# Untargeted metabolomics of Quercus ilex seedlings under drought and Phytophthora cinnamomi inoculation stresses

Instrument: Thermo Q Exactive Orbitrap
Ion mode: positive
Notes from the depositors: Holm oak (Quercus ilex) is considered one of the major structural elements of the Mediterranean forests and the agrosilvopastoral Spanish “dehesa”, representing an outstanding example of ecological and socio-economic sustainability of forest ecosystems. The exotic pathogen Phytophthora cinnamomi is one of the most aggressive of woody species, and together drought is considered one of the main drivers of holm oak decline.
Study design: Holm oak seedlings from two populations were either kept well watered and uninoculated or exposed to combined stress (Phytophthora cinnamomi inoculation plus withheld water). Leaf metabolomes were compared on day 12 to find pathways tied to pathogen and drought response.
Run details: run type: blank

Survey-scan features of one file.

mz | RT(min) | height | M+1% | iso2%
174.0815 | 13.06 | 5.0e5 | - | -
198.9849 | 13.06 | 4.7e5 | - | -
229.1407 | 13.06 | 4.4e5 | - | -
295.1062 | 13.06 | 3.9e5 | - | -
187.0812 | 13.06 | 3.2e5 | - | -
230.9658 | 13.06 | 7.9e5 | - | -
129.0030 | 13.06 | 6.9e5 | - | -
304.8951 | 13.06 | 5.0e5 | - | -
165.9876 | 13.06 | 3.5e5 | - | -
107.0369 | 13.07 | 7.9e5 | - | -
182.0287 | 13.07 | 4.2e5 | - | -
149.0017 | 13.07 | 1.1e6 | - | -
119.9817 | 13.07 | 9.9e5 | - | -
480.8497 | 13.07 | 8.6e5 | - | -
250.9363 | 13.07 | 6.1e5 | - | -
199.1302 | 13.08 | 1.6e6 | - | -
412.8622 | 13.08 | 8.7e5 | - | -
334.8757 | 13.08 | 7.0e5 | - | -
548.8370 | 13.08 | 7.0e5 | - | -
116.9716 | 13.08 | 6.6e5 | - | -
86.9554 | 13.08 | 6.5e5 | - | -
217.0466 | 13.08 | 6.3e5 | - | -
102.0114 | 13.08 | 5.6e5 | - | -
616.8244 | 13.08 | 4.3e5 | - | -
240.9252 | 13.08 | 4.1e5 | - | -
221.9376 | 13.08 | 3.9e5 | - | -
130.9649 | 13.08 | 1.4e6 | - | -
356.8577 | 13.08 | 1.2e6 | - | -
136.0355 | 13.08 | 9.1e5 | - | -
155.0007 | 13.08 | 7.4e5 | - | -
201.0216 | 13.08 | 6.7e5 | - | -
74.0680 | 13.08 | 4.1e5 | - | -
330.9408 | 13.09 | 1.6e6 | - | -
197.0781 | 13.09 | 1.5e6 | - | -
195.0174 | 13.09 | 1.4e6 | - | -
172.0323 | 13.09 | 1.1e6 | - | -
201.1174 | 13.09 | 1.1e6 | - | -
174.0284 | 13.09 | 9.2e5 | - | -
104.0097 | 13.09 | 7.1e5 | - | -
262.9921 | 13.09 | 6.1e5 | - | -
204.0622 | 13.09 | 4.2e5 | - | -
314.9307 | 13.09 | 1.8e6 | - | -
376.9011 | 13.09 | 1.4e6 | - | -
119.9817 | 13.09 | 1.1e6 | - | -
102.0912 | 13.09 | 8.5e5 | - | -
320.8967 | 13.09 | 8.3e5 | - | -
131.1064 | 13.09 | 7.6e5 | - | -
232.9278 | 13.09 | 6.3e5 | - | -
136.0040 | 13.09 | 6.2e5 | - | -
86.9637 | 13.09 | 5.5e5 | - | -
161.9856 | 13.09 | 4.5e5 | - | -
141.0022 | 13.09 | 4.0e5 | - | -
101.0595 | 13.09 | 4.0e5 | - | -
487.3598 | 13.09 | 3.6e5 | - | -
152.0819 | 13.09 | 3.5e5 | - | -
203.0312 | 13.09 | 3.2e5 | - | -
266.8884 | 13.10 | 9.1e5 | - | -
382.8672 | 13.10 | 5.6e5 | - | -
219.0261 | 13.10 | 4.2e5 | - | -
209.0330 | 13.11 | 1.7e6 | - | -
186.0069 | 13.11 | 1.1e6 | - | -
135.9996 | 13.11 | 9.1e5 | - | -
86.9551 | 13.11 | 8.2e5 | - | -
264.0832 | 13.11 | 5.9e5 | - | -
139.0255 | 13.11 | 5.7e5 | - | -
148.9976 | 13.11 | 5.2e5 | - | -
255.9438 | 13.11 | 5.2e5 | - | -
216.9737 | 13.11 | 4.9e5 | - | -
486.8156 | 13.11 | 4.9e5 | - | -
542.8202 | 13.11 | 4.3e5 | - | -
353.2447 | 13.12 | 2.0e6 | - | -
223.0486 | 13.12 | 1.6e6 | - | -
112.0069 | 13.12 | 1.4e6 | - | -
112.0756 | 13.12 | 1.1e6 | - | -
185.0310 | 13.12 | 1.1e6 | - | -
591.4952 | 13.12 | 9.7e5 | - | -
201.0061 | 13.12 | 8.9e5 | - | -
200.9608 | 13.12 | 7.1e5 | - | -
203.9436 | 13.12 | 6.9e5 | - | -
237.1092 | 13.12 | 6.6e5 | - | -
140.9615 | 13.12 | 5.0e5 | - | -
152.0082 | 13.13 | 1.2e6 | - | -
169.0831 | 13.13 | 1.2e6 | - | -
249.0642 | 13.13 | 1.1e6 | - | -
264.9541 | 13.13 | 9.4e5 | - | -
216.9791 | 13.13 | 9.2e5 | - | -
344.8749 | 13.13 | 7.9e5 | - | -
277.0220 | 13.13 | 4.6e5 | - | -
217.0380 | 13.13 | 2.0e6 | - | -
201.0430 | 13.13 | 1.0e6 | - | -
281.0543 | 13.13 | 7.2e5 | - | -
133.0303 | 13.13 | 7.2e5 | - | -
121.9823 | 13.13 | 6.2e5 | - | -
352.1022 | 13.13 | 5.9e5 | - | -
164.0011 | 13.13 | 5.5e5 | - | -
366.9021 | 13.13 | 5.0e5 | - | -
444.8884 | 13.13 | 5.0e5 | - | -
207.0173 | 13.13 | 4.9e5 | - | -
244.9007 | 13.13 | 4.7e5 | - | -
100.9579 | 13.13 | 4.7e5 | - | -
158.9218 | 13.13 | 4.0e5 | - | -
160.9897 | 13.13 | 3.8e5 | - | -
363.1108 | 13.14 | 1.6e6 | - | -
157.0017 | 13.14 | 1.6e6 | - | -
259.0660 | 13.14 | 9.4e5 | - | -
221.0692 | 13.14 | 9.4e5 | - | -
219.0536 | 13.14 | 7.3e5 | - | -
114.0912 | 13.14 | 6.5e5 | - | -
237.0126 | 13.14 | 6.3e5 | - | -
154.0082 | 13.14 | 5.1e5 | - | -
513.3699 | 13.14 | 5.0e5 | - | -
193.1310 | 13.14 | 3.8e5 | - | -
346.9569 | 13.14 | 1.9e6 | - | -
89.9607 | 13.14 | 9.9e5 | - | -
429.2396 | 13.14 | 6.7e5 | - | -
149.8990 | 13.14 | 5.3e5 | - | -
443.3339 | 13.14 | 4.0e5 | - | -
138.9891 | 13.15 | 1.1e6 | - | -
174.0319 | 13.15 | 5.6e5 | - | -
233.0693 | 13.15 | 5.5e5 | - | -
162.0299 | 13.15 | 5.2e5 | - | -
127.0476 | 13.15 | 4.3e5 | - | -
137.0005 | 13.15 | 4.2e5 | - | -
171.0331 | 13.15 | 1.5e6 | - | -
186.9808 | 13.15 | 1.5e6 | - | -
265.0227 | 13.15 | 1.4e6 | - | -
262.9158 | 13.15 | 1.3e6 | - | -
170.9776 | 13.15 | 1.1e6 | - | -
306.8712 | 13.15 | 7.5e5 | - | -
395.1372 | 13.15 | 6.2e5 | - | -
295.1061 | 13.15 | 5.7e5 | - | -
249.1006 | 13.16 | 1.8e6 | - | -
165.9876 | 13.16 | 7.1e5 | - | -
140.9955 | 13.16 | 6.0e5 | - | -
305.9349 | 13.16 | 4.7e5 | - | -
238.8836 | 13.16 | 1.5e6 | - | -
85.9628 | 13.16 | 1.4e6 | - | -
189.0430 | 13.16 | 1.1e6 | - | -
132.1017 | 13.16 | 9.9e5 | - | -
116.9717 | 13.16 | 9.8e5 | - | -
479.2609 | 13.16 | 8.5e5 | - | -
103.9778 | 13.16 | 6.8e5 | - | -
399.2412 | 13.16 | 6.7e5 | - | -
235.0484 | 13.16 | 6.0e5 | - | -
633.4844 | 13.16 | 5.5e5 | - | -
354.2482 | 13.16 | 5.0e5 | - | -
308.8678 | 13.16 | 5.0e5 | - | -
116.0786 | 13.16 | 4.7e5 | - | -
156.0264 | 13.16 | 4.3e5 | - | -
149.0200 | 13.17 | 1.3e6 | - | -
170.0960 | 13.17 | 1.0e6 | - | -
273.9083 | 13.17 | 7.3e5 | - | -
161.9856 | 13.17 | 5.0e5 | - | -
241.0291 | 13.17 | 4.8e5 | - | -
176.0226 | 13.17 | 1.2e6 | - | -
617.5108 | 13.17 | 8.9e5 | 50 | -
106.9994 | 13.17 | 8.8e5 | - | -
319.1128 | 13.17 | 7.2e5 | - | -
84.0806 | 13.17 | 5.5e5 | - | -
226.9987 | 13.17 | 4.7e5 | - | -
201.0217 | 13.17 | 4.6e5 | - | -
116.9971 | 13.17 | 4.1e5 | - | -
208.0111 | 13.18 | 1.3e6 | - | -
71.9880 | 13.18 | 8.4e5 | - | -
180.9996 | 13.18 | 7.6e5 | - | -
314.8869 | 13.18 | 6.4e5 | - | -
211.0937 | 13.18 | 5.6e5 | - | -
176.9799 | 13.18 | 4.2e5 | - | -
136.9538 | 13.18 | 1.5e6 | - | -
124.9756 | 13.18 | 1.5e6 | - | -
179.9778 | 13.18 | 1.4e6 | - | -
326.8769 | 13.18 | 9.7e5 | - | -
201.1009 | 13.18 | 8.8e5 | - | -
240.8804 | 13.18 | 8.7e5 | - | -
113.0958 | 13.18 | 5.8e5 | - | -
116.9946 | 13.18 | 5.7e5 | - | -
123.0031 | 13.18 | 5.5e5 | - | -
202.9875 | 13.18 | 5.5e5 | - | -
192.9792 | 13.18 | 5.3e5 | - | -
227.0886 | 13.18 | 4.7e5 | - | -
161.9692 | 13.18 | 4.2e5 | - | -
219.0261 | 13.18 | 3.7e5 | - | -
324.8780 | 13.19 | 1.5e6 | - | -
119.9817 | 13.19 | 1.2e6 | - | -
302.9634 | 13.19 | 9.2e5 | - | -
196.9518 | 13.19 | 5.8e5 | - | -
242.8795 | 13.19 | 4.9e5 | - | -
203.0313 | 13.19 | 4.2e5 | - | -
141.0308 | 13.19 | 1.8e6 | - | -
306.9318 | 13.19 | 1.3e6 | - | -
176.1278 | 13.19 | 1.1e6 | - | -
130.1224 | 13.19 | 7.1e5 | - | -
120.9589 | 13.19 | 6.2e5 | - | -
106.9634 | 13.19 | 5.0e5 | - | -
354.9075 | 13.20 | 1.4e6 | - | -
313.1429 | 13.20 | 1.2e6 | - | -
167.9878 | 13.20 | 6.7e5 | - | -
358.9032 | 13.20 | 5.5e5 | - | -
210.0065 | 13.20 | 4.8e5 | - | -
260.9110 | 13.20 | 4.8e5 | - | -
